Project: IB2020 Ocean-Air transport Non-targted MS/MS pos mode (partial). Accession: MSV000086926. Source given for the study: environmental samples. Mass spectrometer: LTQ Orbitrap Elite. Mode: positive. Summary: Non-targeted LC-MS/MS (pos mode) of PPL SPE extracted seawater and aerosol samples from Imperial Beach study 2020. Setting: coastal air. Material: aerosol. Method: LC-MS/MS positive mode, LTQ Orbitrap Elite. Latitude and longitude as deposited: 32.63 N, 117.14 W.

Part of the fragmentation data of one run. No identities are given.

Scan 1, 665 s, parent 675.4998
mz 675.5001 intens 100.0

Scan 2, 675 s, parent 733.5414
mz 733.5411 intens 100.0

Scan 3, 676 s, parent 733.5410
mz 733.5413 intens 100.0

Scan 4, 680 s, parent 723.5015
mz 67.9345 intens 45.4, mz 85.0644 intens 46.4, mz 86.9854 intens 42.1, mz 89.0590 intens 54.4, mz 96.9927 intens 48.9, mz 98.0550 intens 46.0, mz 133.0851 intens 100.0, mz 139.0627 intens 44.6, mz 165.0910 intens 80.7, mz 181.0385 intens 51.4, mz 191.1404 intens 83.4, mz 207.1723 intens 46.6, mz 370.1537 intens 49.0, mz 491.3208 intens 48.1, mz 498.4889 intens 51.7, mz 566.2508 intens 51.4

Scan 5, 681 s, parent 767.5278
mz 69.8891 intens 60.6, mz 82.9867 intens 58.7, mz 95.9208 intens 59.1, mz 97.9481 intens 54.8, mz 104.9816 intens 61.5, mz 125.0968 intens 66.5, mz 140.9925 intens 61.6, mz 171.0058 intens 60.9, mz 212.7642 intens 72.1, mz 218.9462 intens 64.2, mz 228.9693 intens 69.2, mz 257.8716 intens 70.9, mz 280.8988 intens 77.4, mz 575.4031 intens 100.0

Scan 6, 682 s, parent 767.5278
mz 71.0850 intens 64.4, mz 89.0590 intens 70.6, mz 133.0848 intens 100.0, mz 280.8952 intens 85.2, mz 315.2922 intens 66.9, mz 325.7257 intens 58.5

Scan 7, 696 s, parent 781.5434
mz 56.0347 intens 47.9, mz 58.0041 intens 50.7, mz 61.9737 intens 44.6, mz 73.0647 intens 55.4, mz 89.0599 intens 52.9, mz 133.0861 intens 100.0, mz 157.8729 intens 50.2, mz 183.7874 intens 58.6, mz 229.2535 intens 50.7, mz 242.2780 intens 49.3, mz 262.8485 intens 53.9, mz 280.2961 intens 56.7, mz 296.2074 intens 60.5, mz 375.2559 intens 57.8, mz 508.2256 intens 53.9, mz 590.7426 intens 60.8

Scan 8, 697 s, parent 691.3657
mz 571.4171 intens 3.3, mz 572.4207 intens 0.9, mz 691.3657 intens 100.0

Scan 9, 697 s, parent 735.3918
mz 615.4400 intens 2.3, mz 616.4410 intens 1.1, mz 735.3918 intens 100.0

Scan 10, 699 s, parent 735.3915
mz 615.4420 intens 2.9, mz 616.4352 intens 1.4, mz 735.3923 intens 100.0

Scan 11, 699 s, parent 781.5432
mz 198.1452 intens 94.9, mz 254.1282 intens 94.5, mz 255.1364 intens 98.7, mz 261.2477 intens 100.0, mz 443.3309 intens 96.9

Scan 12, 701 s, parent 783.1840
mz 77.0730 intens 2.8, mz 109.9652 intens 2.8, mz 149.8417 intens 3.4, mz 150.9157 intens 3.0, mz 152.0442 intens 2.9, mz 152.1601 intens 3.2, mz 210.7623 intens 3.6, mz 426.7911 intens 3.1, mz 454.7469 intens 3.0, mz 544.1500 intens 3.6, mz 549.2974 intens 3.2, mz 580.8766 intens 3.6, mz 591.0764 intens 3.2, mz 601.8811 intens 3.6, mz 661.6802 intens 3.2, mz 720.6360 intens 3.5, mz 721.4847 intens 5.3, mz 744.2376 intens 3.3, mz 783.1839 intens 100.0
